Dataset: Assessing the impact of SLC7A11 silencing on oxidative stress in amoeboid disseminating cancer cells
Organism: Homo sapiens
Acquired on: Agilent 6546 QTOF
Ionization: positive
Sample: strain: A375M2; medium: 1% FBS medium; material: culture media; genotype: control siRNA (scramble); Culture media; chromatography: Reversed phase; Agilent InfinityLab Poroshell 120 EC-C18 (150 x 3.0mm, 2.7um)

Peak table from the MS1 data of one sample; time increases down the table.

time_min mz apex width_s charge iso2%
7.43 132.010 7.1e3 11 - -
7.44 185.044 3.1e4 9 1 -
7.44 291.099 2.3e4 17 - -
7.44 194.102 2.0e4 6 - -
7.44 616.254 1.4e4 7 1 -
7.44 156.010 1.2e4 20 - -
7.44 240.082 1.1e4 8 - -
7.44 182.011 8.3e3 14 - -
7.44 157.080 7.3e3 4 - -
7.44 174.021 6.8e3 9 - -
7.44 466.999 6.6e3 10 - -
7.46 285.020 4.8e4 9 1 -
7.46 127.060 4.4e4 17 - -
7.46 273.106 4.2e4 6 1 9
7.46 531.085 3.4e4 6 1 15
7.46 212.045 3.2e4 9 1 -
7.46 197.988 3.1e4 10 - -
7.46 291.036 2.7e4 11 - -
7.46 487.015 2.3e4 6 1 -
7.46 707.048 2.1e4 6 1 19
7.46 103.020 1.6e4 9 - -
7.46 122.026 1.5e4 10 - -
7.46 557.119 1.5e4 5 - -
7.46 636.945 1.5e4 9 1 -
7.46 211.142 1.3e4 6 - -
7.46 445.005 1.3e4 9 1 -
7.46 184.005 1.3e4 10 - -
7.46 295.101 1.2e4 4 - -
7.46 515.110 1.2e4 6 - -
7.46 493.138 1.2e4 7 1 -
7.46 129.994 1.1e4 8 - -
7.46 174.056 1.1e4 10 - -
7.46 114.000 1.1e4 6 - -
7.46 140.999 9.6e3 15 - -
7.46 317.069 9.4e3 6 - -
7.46 172.041 8.3e3 9 - -
7.46 138.983 8.2e3 13 - -
7.46 271.051 8.0e3 22 - -
7.46 130.031 7.9e3 10 - -
7.46 245.083 7.3e3 4 - -
7.46 733.080 6.6e3 4 - -
7.46 658.926 6.4e3 10 - -
7.48 232.076 4.4e4 5 - -
7.48 305.083 2.3e4 8 1 -
7.48 147.077 1.2e4 5 - -
7.48 233.082 1.2e4 5 - -
7.48 498.929 1.1e4 10 - -
7.48 222.069 9.6e3 7 - -
7.48 311.053 8.5e3 6 - -
7.48 314.083 8.2e3 13 - -
7.48 398.200 7.9e3 9 - -
7.48 283.101 6.3e3 8 - -
7.49 137.045 4.2e4 8 1 -
7.49 392.119 3.8e4 8 1 12
7.49 390.879 2.6e4 33 - -
7.49 675.290 2.3e4 4 - -
7.49 391.114 2.0e4 13 - -
7.49 409.125 1.7e4 14 1 -
7.49 262.114 1.6e4 6 - -
7.49 482.963 1.5e4 11 - -
7.49 112.075 1.5e4 10 - -
7.49 389.104 1.3e4 6 - -
7.49 367.122 1.2e4 8 - -
7.49 152.069 1.1e4 8 - -
7.49 215.137 8.5e3 13 - -
7.49 557.245 8.5e3 7 - -
7.49 154.046 8.0e3 9 - -
7.49 658.238 7.3e3 5 - -
7.49 666.237 7.1e3 8 1 -
7.49 373.103 6.6e3 11 - -
7.51 239.112 3.1e4 11 1 -
7.51 404.168 2.7e4 5 1 -
7.51 116.069 1.1e4 11 - -
7.51 301.156 1.1e4 10 - -
7.51 681.254 1.1e4 4 - -
7.51 431.106 7.1e3 13 - -
7.51 229.116 6.2e3 15 - -
7.53 177.101 4.7e4 9 1 -
7.53 118.919 4.5e4 8 - -
7.53 122.095 3.4e4 6 - -
7.53 167.091 3.1e4 7 - -
7.53 169.096 2.7e4 7 - -
7.53 183.111 2.7e4 6 - -
7.53 402.620 2.2e4 5 2 -
7.53 176.970 2.2e4 6 - -
7.53 253.116 1.9e4 9 - -
7.53 236.898 1.8e4 16 - -
7.53 426.149 1.8e4 7 - -
7.53 116.940 1.6e4 9 - -
7.53 102.925 1.5e4 16 - -
7.53 198.939 1.4e4 17 - -
7.53 428.826 1.2e4 16 - -
7.53 421.594 1.2e4 4 - -
7.53 180.928 9.6e3 7 - -
7.53 298.868 9.1e3 17 - -
7.53 218.938 8.8e3 20 - -
7.53 550.144 8.4e3 5 - -
7.53 842.181 7.9e3 5 - -
7.53 156.101 7.8e3 8 - -
7.53 237.132 7.5e3 5 - -
